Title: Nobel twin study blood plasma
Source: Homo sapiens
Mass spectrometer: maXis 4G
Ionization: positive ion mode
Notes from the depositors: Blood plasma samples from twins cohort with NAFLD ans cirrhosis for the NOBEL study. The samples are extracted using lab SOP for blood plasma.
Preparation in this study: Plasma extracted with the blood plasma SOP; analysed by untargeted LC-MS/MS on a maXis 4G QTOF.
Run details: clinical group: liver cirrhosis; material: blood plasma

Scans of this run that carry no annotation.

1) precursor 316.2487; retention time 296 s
[85.0253 (20.3) 131.0042 (12.8) 132.1014 (15.0) 143.0828 (11.8) 153.0488 (7.8) 153.0664 (13.4) 164.0864 (6.9) 169.0953 (9.3) 173.1296 (10.6) 184.0725 (17.8) 187.1471 (6.5) 204.9320 (10.6) 206.0812 (8.7) 236.0873 (10.3) 261.0919 (7.5) 261.2253 (13.1) 265.0665 (13.1) 269.1223 (8.4) 272.1520 (8.4) 297.1222 (4.4) 299.1401 (10.3) 302.1185 (7.5) 307.1194 (8.4) 308.1208 (10.0) 316.2466 (100.0)]

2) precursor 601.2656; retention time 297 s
[102.0675 (6.6) 125.0012 (8.6) 133.0861 (5.3) 145.0990 (6.3) 184.0740 (49.1) 225.1029 (6.6) 243.1154 (12.3) 244.1096 (4.7) 256.1391 (4.9) 271.1437 (16.1) 275.9853 (5.0) 277.1516 (5.9) 289.1891 (5.5) 299.1379 (100.0) 300.1379 (16.4) 303.1296 (23.6) 311.1335 (4.9) 345.1470 (7.0) 380.0886 (4.7) 398.0224 (4.7) 504.2444 (4.9) 544.2755 (8.4) 564.3170 (14.2) 566.3263 (10.4) 582.3132 (27.3) 584.3276 (17.2) 599.3563 (6.3) 601.2570 (13.1)]

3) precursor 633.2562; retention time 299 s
[142.9407 (20.8) 145.0577 (14.7) 184.0743 (17.0) 201.1047 (12.4) 213.1013 (11.2) 227.1204 (14.2) 239.1190 (12.2) 249.1004 (11.7) 271.1083 (15.2) 287.1411 (12.4) 298.1266 (21.8) 299.1388 (100.0) 300.1426 (56.6) 304.1305 (11.2) 326.1252 (19.0) 327.1380 (12.2) 351.1458 (14.2) 381.1645 (11.7) 382.3151 (15.2) 411.1610 (13.2) 427.1466 (21.1) 428.1468 (11.2) 463.2115 (11.9) 595.2216 (11.7) 597.2319 (22.8) 615.2507 (30.5) 616.2449 (13.2) 633.2523 (44.2)]

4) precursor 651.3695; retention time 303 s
[129.0708 (12.1) 129.1044 (10.8) 212.1230 (12.1) 271.1281 (14.6) 283.1520 (9.5) 286.1842 (12.6) 299.1390 (76.6) 300.1489 (14.6) 301.1199 (13.9) 302.1246 (11.8) 315.2450 (11.3) 333.1483 (10.0) 358.9507 (13.9) 399.1551 (13.4) 445.1620 (19.8) 468.2026 (10.8) 475.3368 (100.0) 476.3502 (36.0) 513.2130 (27.8) 514.2117 (12.1) 525.2018 (10.0) 580.3663 (21.9) 602.2452 (12.1) 616.2515 (10.0) 632.2694 (12.3) 644.4570 (12.9) 649.3458 (11.3) 651.3762 (61.4)]

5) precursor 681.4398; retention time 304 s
[152.0653 (8.0) 181.0252 (7.4) 181.0873 (10.8) 197.1082 (12.3) 231.0831 (6.5) 241.1332 (8.0) 243.1203 (6.5) 254.1168 (10.4) 255.1481 (11.3) 271.1428 (8.6) 283.8077 (7.4) 299.1393 (67.1) 300.1454 (8.0) 301.1564 (10.7) 321.1273 (7.7) 339.9084 (6.8) 341.1088 (7.7) 351.1248 (9.8) 360.9496 (6.5) 369.1458 (17.3) 429.1659 (64.5) 514.7979 (7.7) 529.2078 (11.3) 530.2224 (7.5) 591.2767 (6.9) 650.2488 (9.8) 667.0621 (8.0) 681.4354 (100.0)]

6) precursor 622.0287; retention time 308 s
[84.0792 (4.1) 86.0944 (3.2) 120.0821 (8.9) 129.1007 (6.9) 130.0631 (2.6) 186.1296 (3.3) 208.9654 (4.2) 227.9219 (2.8) 242.1929 (2.6) 245.9339 (4.7) 246.9187 (3.9) 269.9367 (2.9) 274.9320 (3.0) 353.9519 (3.1) 394.9642 (2.7) 413.9752 (2.7) 441.2635 (2.9) 455.9928 (5.3) 538.0200 (2.6) 540.0067 (12.6) 604.4136 (3.2) 607.6906 (2.8) 607.9595 (2.9) 615.3286 (3.2) 616.8790 (2.9) 618.6004 (2.6) 619.4093 (2.6) 622.0297 (100.0)]

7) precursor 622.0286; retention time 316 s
[102.0706 (2.4) 133.0854 (4.0) 177.1134 (2.5) 180.9739 (2.6) 199.1299 (2.8) 210.9185 (2.7) 225.9264 (3.4) 227.9231 (3.4) 229.9230 (2.4) 241.9401 (3.1) 254.9278 (3.0) 265.9428 (3.2) 269.9356 (5.5) 288.9383 (2.5) 289.1380 (2.3) 299.1324 (3.9) 311.9502 (3.6) 323.0843 (2.4) 325.1165 (51.1) 326.1158 (5.0) 329.9575 (2.5) 371.9657 (2.6) 413.9684 (2.5) 475.9938 (3.3) 540.0032 (9.3) 558.0239 (4.4) 613.4330 (2.3) 622.0319 (100.0)]

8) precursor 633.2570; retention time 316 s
[80.0527 (23.3) 89.0584 (53.4) 102.0644 (52.5) 124.0751 (42.5) 133.0802 (40.2) 138.9999 (22.4) 144.0780 (32.0) 146.0934 (49.3) 155.0983 (41.6) 166.0918 (21.0) 174.0836 (25.6) 182.0885 (23.7) 196.0981 (22.8) 241.0927 (31.5) 250.1616 (21.0) 250.8163 (28.8) 271.1465 (26.9) 299.1416 (84.0) 300.1398 (21.5) 315.1376 (22.8) 327.1300 (26.0) 341.1878 (21.5) 422.2091 (22.4) 439.9007 (22.4) 546.2772 (21.9) 553.6877 (21.0) 607.1420 (22.8) 633.2529 (100.0)]

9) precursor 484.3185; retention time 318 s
[87.0582 (37.2) 89.0580 (100.0) 102.0681 (33.6) 117.0562 (36.5) 123.0783 (40.9) 133.0837 (27.0) 134.0874 (35.0) 147.1027 (77.4) 175.0971 (33.6) 178.1198 (34.3) 190.0450 (25.5) 192.1279 (26.3) 198.9523 (31.4) 220.1614 (38.7) 221.1359 (29.9) 239.0895 (37.2) 249.1723 (39.4) 257.1214 (28.5) 259.1310 (35.0) 268.9320 (33.6) 323.1772 (26.3) 379.0170 (32.8) 381.2491 (40.1) 382.2289 (26.3) 389.2100 (30.7) 473.2997 (48.9) 481.2986 (51.8) 482.2174 (43.1)]

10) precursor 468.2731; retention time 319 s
[80.9476 (24.2) 82.9436 (16.1) 83.0211 (8.2) 95.0838 (9.6) 117.0528 (13.7) 126.0157 (9.4) 129.0896 (8.4) 147.0981 (8.6) 149.1305 (10.3) 173.1326 (16.1) 187.1511 (20.9) 211.1253 (10.1) 245.0159 (11.0) 245.0775 (100.0) 246.0782 (27.6) 272.0691 (9.1) 278.2483 (12.2) 296.2599 (19.7) 314.2673 (25.2) 327.2488 (9.1) 335.2385 (8.6) 343.0963 (9.4) 409.2378 (26.9) 410.0364 (10.6) 429.1776 (10.1) 448.2487 (9.4) 450.2611 (8.6) 468.2683 (40.8)]

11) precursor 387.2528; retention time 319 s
[101.0603 (3.6) 119.0867 (4.1) 121.0664 (3.7) 125.0964 (5.3) 131.0800 (2.3) 141.0683 (2.3) 143.0863 (2.7) 172.1201 (2.5) 183.1152 (2.5) 199.1482 (4.3) 213.1273 (2.5) 227.1432 (5.8) 233.1550 (2.9) 241.1583 (5.7) 245.1531 (8.8) 246.1541 (3.0) 261.1853 (3.2) 263.1581 (3.2) 311.2022 (3.2) 315.2170 (2.2) 323.2332 (2.4) 333.2206 (6.3) 334.2209 (3.3) 351.2322 (18.4) 352.2384 (6.1) 369.2444 (31.0) 370.2442 (7.1) 387.2538 (100.0)]

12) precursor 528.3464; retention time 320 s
[89.0583 (37.5) 95.0846 (35.6) 116.0790 (37.5) 125.0904 (51.0) 133.0864 (100.0) 147.1046 (37.5) 166.0910 (38.5) 187.0975 (45.2) 194.8414 (32.7) 200.0281 (37.5) 233.0672 (32.7) 303.0764 (35.6) 317.2469 (33.7) 325.0555 (64.4) 345.0228 (33.7) 356.2672 (51.0) 363.1099 (47.1) 393.1892 (35.6) 413.2668 (39.4) 440.0241 (32.7) 440.9138 (43.3) 447.2330 (49.0) 452.9727 (36.5) 457.0432 (39.4) 498.4962 (54.8) 516.4895 (37.5) 525.3224 (58.7) 526.1168 (33.7)]

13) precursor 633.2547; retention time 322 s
[104.1041 (15.7) 128.0674 (14.6) 141.0904 (14.6) 142.9923 (18.8) 151.9814 (15.3) 215.1451 (14.6) 225.1117 (14.6) 228.0820 (16.9) 230.0818 (15.7) 241.9348 (21.1) 263.1662 (23.0) 273.1967 (17.2) 273.9505 (22.2) 281.1233 (16.5) 287.1348 (25.7) 299.1382 (66.7) 300.1410 (23.8) 301.1281 (23.4) 418.2681 (16.1) 450.0000 (21.5) 462.2054 (16.1) 550.1921 (15.3) 592.3224 (16.9) 594.3029 (15.3) 625.1820 (18.0) 630.3292 (19.2) 630.3776 (31.4) 633.2626 (100.0)]

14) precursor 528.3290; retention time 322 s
[80.9463 (59.4) 87.0463 (64.1) 89.0605 (87.5) 103.0828 (64.1) 124.0787 (75.0) 125.0606 (62.5) 131.0841 (60.9) 133.0700 (73.4) 140.0673 (70.3) 146.0994 (60.9) 147.1070 (85.9) 155.0974 (78.1) 192.0967 (78.1) 204.1317 (68.8) 213.1641 (57.8) 264.0992 (82.8) 315.2306 (57.8) 335.1195 (57.8) 349.3381 (59.4) 350.2479 (89.1) 491.1427 (67.2) 499.0111 (79.7) 502.3109 (57.8) 504.2584 (64.1) 506.3053 (62.5) 506.5429 (65.6) 516.6714 (100.0) 525.8091 (57.8)]

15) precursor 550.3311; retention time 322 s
[81.0707 (17.2) 89.0579 (11.8) 103.0726 (19.2) 123.1166 (8.3) 131.1045 (13.2) 133.0902 (14.3) 167.1190 (8.9) 180.1122 (9.9) 184.0669 (10.1) 188.1050 (11.0) 191.1315 (11.8) 209.1498 (9.7) 250.9067 (9.5) 333.1474 (16.3) 334.1721 (8.1) 357.2723 (9.1) 361.1308 (8.5) 377.2273 (10.3) 412.1570 (8.9) 431.4951 (8.5) 459.1802 (8.9) 515.1423 (10.1) 517.2090 (9.7) 527.9803 (11.2) 547.3146 (17.2) 547.3510 (8.3) 548.3575 (15.3) 550.3287 (100.0)]

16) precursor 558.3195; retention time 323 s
[104.1041 (26.5) 109.1039 (23.3) 135.1136 (13.1) 142.9409 (17.4) 146.9821 (34.8) 175.1160 (11.8) 184.0733 (100.0) 195.0208 (10.2) 205.8668 (12.3) 227.1246 (10.2) 231.1399 (11.0) 235.9374 (12.3) 237.1301 (10.7) 240.1133 (13.4) 259.8855 (15.0) 298.1773 (11.2) 299.1298 (15.5) 339.2783 (10.2) 357.2857 (19.5) 358.2824 (16.0) 362.2210 (11.0) 393.1036 (11.8) 462.1030 (11.2) 499.2378 (37.2) 500.2466 (10.4) 522.9050 (12.0) 540.3085 (42.0) 556.2954 (17.1)]

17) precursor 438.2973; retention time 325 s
[95.0850 (4.9) 112.9923 (3.0) 123.0104 (3.5) 133.0903 (4.2) 175.1483 (4.8) 184.0789 (3.3) 201.0471 (6.9) 202.1221 (4.1) 209.1298 (3.7) 218.1489 (4.0) 219.0642 (3.6) 220.8762 (2.9) 237.1111 (3.5) 237.9704 (3.5) 245.0724 (4.6) 248.0955 (2.8) 253.1208 (5.6) 280.0697 (4.3) 323.0819 (3.2) 335.0900 (2.9) 335.6802 (5.3) 375.2637 (4.7) 397.2898 (3.0) 397.3126 (2.9) 401.2705 (4.2) 422.0992 (5.2) 423.2727 (4.1) 438.3000 (100.0)]

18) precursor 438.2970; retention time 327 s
[90.0628 (6.9) 97.0640 (8.6) 151.0884 (10.6) 157.0786 (6.3) 217.1616 (7.6) 220.1635 (4.9) 250.9458 (6.1) 253.1018 (7.8) 258.1290 (7.1) 262.0934 (5.5) 262.1758 (5.1) 266.2863 (5.3) 276.9522 (4.9) 288.0502 (6.7) 292.9666 (6.5) 328.1953 (5.9) 340.2299 (5.7) 349.0628 (6.9) 357.0500 (6.5) 362.8075 (7.6) 378.9373 (5.5) 394.3177 (9.0) 398.2092 (6.3) 406.2256 (5.1) 419.3174 (5.7) 423.3866 (6.3) 436.3300 (8.0) 438.2993 (100.0)]

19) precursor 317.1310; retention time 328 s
[95.0858 (17.5) 145.1025 (10.3) 148.0692 (14.3) 163.0833 (34.9) 178.1097 (11.6) 179.0898 (11.2) 187.0829 (16.4) 190.0843 (10.1) 193.0926 (10.1) 206.1039 (37.1) 216.0927 (10.7) 217.0999 (16.4) 225.1013 (14.9) 229.0941 (12.3) 241.1261 (11.8) 243.1191 (18.6) 252.0831 (10.7) 256.1216 (10.3) 256.2670 (11.8) 269.1115 (10.5) 271.1444 (26.1) 279.1082 (10.5) 283.1135 (11.2) 290.1248 (11.4) 299.1013 (23.2) 299.1377 (100.0) 300.1432 (23.7) 315.1740 (11.4)]

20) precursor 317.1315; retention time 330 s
[111.0400 (15.2) 147.0670 (13.4) 148.0624 (12.2) 158.9262 (12.2) 163.0844 (19.2) 164.0875 (20.1) 171.0915 (12.2) 186.0757 (17.1) 191.0775 (12.2) 206.1036 (25.6) 207.1118 (14.3) 212.1272 (18.6) 228.9210 (14.0) 239.1165 (19.2) 248.0957 (13.4) 255.1570 (12.2) 258.1159 (14.9) 269.1047 (15.9) 278.8423 (15.2) 287.1164 (18.0) 290.1168 (20.1) 299.0978 (19.2) 299.1423 (100.0) 300.1415 (32.6) 301.2337 (12.5) 304.0422 (18.6) 308.1085 (16.8) 315.1872 (12.8)]

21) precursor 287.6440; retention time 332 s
[95.0893 (70.0) 104.1038 (44.3) 112.9918 (48.6) 113.0460 (48.6) 136.9276 (45.7) 140.0773 (44.3) 147.1119 (44.3) 154.9338 (45.7) 162.9467 (88.6) 167.0399 (61.5) 172.0508 (48.6) 178.9255 (68.6) 181.0214 (48.6) 184.0707 (100.0) 198.9660 (47.2) 210.9721 (50.0) 214.0638 (47.2) 216.9780 (67.2) 239.1717 (54.3) 240.0270 (51.4) 243.1431 (52.9) 245.0831 (50.0) 251.0514 (50.0) 254.1398 (75.7) 265.1167 (45.7) 274.0060 (65.7) 277.1116 (48.6) 279.1345 (74.3)]

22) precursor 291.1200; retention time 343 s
[86.0934 (63.3) 95.0876 (81.7) 96.0858 (59.2) 107.0862 (65.3) 140.0681 (100.0) 162.9471 (55.1) 189.0400 (67.4) 192.9536 (67.4) 199.0695 (61.2) 201.1585 (32.7) 208.0347 (71.5) 225.0375 (73.5)]

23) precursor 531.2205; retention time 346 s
[104.1046 (30.2) 171.1019 (4.6) 184.0728 (66.5) 185.0756 (8.6) 191.1045 (6.5) 199.0149 (4.5) 201.0939 (5.0) 202.1046 (6.2) 277.1330 (5.1) 293.3047 (6.3) 299.1199 (4.8) 309.1880 (6.5) 315.1529 (4.8) 355.1887 (31.6) 356.1918 (6.7) 373.1982 (6.2) 378.1229 (4.7) 413.1180 (5.1) 417.0700 (4.6) 428.2227 (5.0) 440.8003 (4.6) 467.1691 (4.5) 479.1929 (5.1) 483.2365 (5.0) 498.0893 (5.2) 528.8279 (4.6) 529.3188 (6.3) 531.2206 (100.0)]

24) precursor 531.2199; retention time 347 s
[104.0776 (11.4) 104.1055 (18.9) 131.0769 (12.1) 140.0650 (8.5) 166.0625 (11.1) 181.0792 (8.7) 184.0721 (68.5) 184.1354 (9.7) 233.0104 (8.7) 291.1450 (8.7) 295.0146 (8.0) 309.1810 (21.5) 355.1912 (42.4) 356.1975 (13.6) 357.9833 (9.0) 364.0557 (9.0) 365.1354 (9.9) 366.9890 (7.7) 367.1557 (9.7) 367.2967 (8.0) 373.2715 (9.2) 381.2515 (14.0) 405.8640 (9.7) 433.1548 (8.0) 435.6522 (7.5) 502.8105 (8.5) 516.3057 (14.8) 531.2172 (100.0)]

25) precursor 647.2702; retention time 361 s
[104.1058 (12.5) 146.0993 (6.5) 148.0767 (6.0) 159.1132 (7.6) 170.0574 (8.3) 178.0874 (7.3) 188.0674 (8.2) 188.0916 (7.1) 190.0871 (6.0) 210.1151 (10.4) 225.0687 (6.5) 255.1117 (11.9) 266.1486 (6.8) 271.1480 (8.3) 285.1153 (6.6) 299.1383 (100.0) 300.1421 (23.1) 348.1119 (7.1) 397.1641 (9.5) 452.2100 (7.3) 457.2029 (6.3) 513.2158 (7.9) 514.2174 (6.8) 531.1550 (6.8) 584.3354 (7.6) 595.1697 (6.2) 600.2994 (7.4) 647.2697 (33.4)]

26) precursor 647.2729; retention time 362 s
[197.1056 (7.5) 198.1103 (7.6) 210.1241 (8.7) 211.1227 (10.2) 212.0995 (11.9) 212.1291 (7.8) 225.1015 (8.5) 226.1040 (10.7) 227.1143 (7.5) 239.1121 (14.8) 240.0952 (8.0) 240.1284 (9.7) 255.1129 (8.8) 269.1572 (7.6) 271.1127 (8.7) 278.1312 (7.6) 299.1374 (100.0) 300.1468 (8.1) 327.1360 (8.7) 330.1409 (7.3) 399.2321 (8.0) 443.1840 (13.9) 590.4543 (7.8) 623.2439 (8.8) 630.2746 (8.1) 631.2422 (8.5) 644.0242 (7.5) 647.2635 (48.4)]

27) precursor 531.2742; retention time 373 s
[111.0437 (3.0) 117.0676 (4.2) 118.0855 (3.7) 119.0849 (100.0) 120.0895 (11.9) 133.0641 (17.8) 135.0787 (4.3) 263.1268 (11.4) 264.1304 (4.2) 307.1231 (2.3) 397.2020 (5.0) 398.2015 (3.8) 415.2150 (4.1) 528.3246 (2.9) 531.2719 (14.5)]

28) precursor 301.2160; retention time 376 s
[78.8786 (10.4) 81.0586 (10.4) 82.9847 (10.6) 93.0680 (30.6) 105.0616 (15.2) 117.0664 (10.6) 119.0858 (23.5) 128.0628 (10.1) 129.0710 (10.1) 130.0794 (10.9) 143.0876 (30.1) 145.0579 (10.4) 145.0992 (11.4) 157.1040 (24.3) 165.0893 (13.4) 172.0367 (12.7) 173.1297 (29.9) 181.0965 (11.4) 186.1011 (10.1) 187.1490 (11.6) 189.0871 (20.5) 199.1120 (20.8) 200.1087 (10.1) 215.0686 (10.1) 224.8995 (13.2) 228.0129 (11.6) 299.1766 (13.4) 301.2182 (100.0)]

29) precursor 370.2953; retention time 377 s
[83.0836 (2.3) 85.0281 (23.4) 98.0655 (2.6) 109.0998 (3.9) 123.1148 (4.7) 144.1000 (4.6) 147.1112 (3.1) 167.1736 (2.4) 169.0803 (3.4) 171.1140 (2.3) 191.1748 (3.3) 212.9130 (3.1) 219.2639 (2.4) 242.1137 (2.2) 254.7935 (2.1) 259.2102 (2.8) 260.9478 (2.6) 268.2203 (2.2) 268.2623 (24.1) 279.2457 (2.6) 308.9948 (2.5) 311.2298 (4.0) 312.2249 (2.1) 353.2971 (2.7) 354.2052 (2.4) 354.4369 (2.3) 368.2775 (2.1) 370.2972 (100.0)]

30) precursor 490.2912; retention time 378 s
[107.0673 (13.9) 125.0000 (13.2) 133.0907 (15.7) 137.0434 (14.3) 140.0583 (15.0) 140.0764 (18.7) 146.9834 (20.9) 158.0926 (15.4) 161.0906 (18.3) 184.0750 (22.7) 205.1369 (15.4) 216.1431 (24.9) 256.0451 (19.4) 289.2642 (39.6) 310.2544 (13.5) 311.3256 (15.4) 371.2280 (15.7) 373.2108 (13.9) 388.1276 (17.9) 394.2281 (15.7) 428.1069 (13.5) 431.2234 (31.1) 439.1779 (13.5) 460.7712 (15.4) 471.3625 (20.1) 483.3476 (22.3) 488.1164 (15.7) 490.2946 (100.0)]
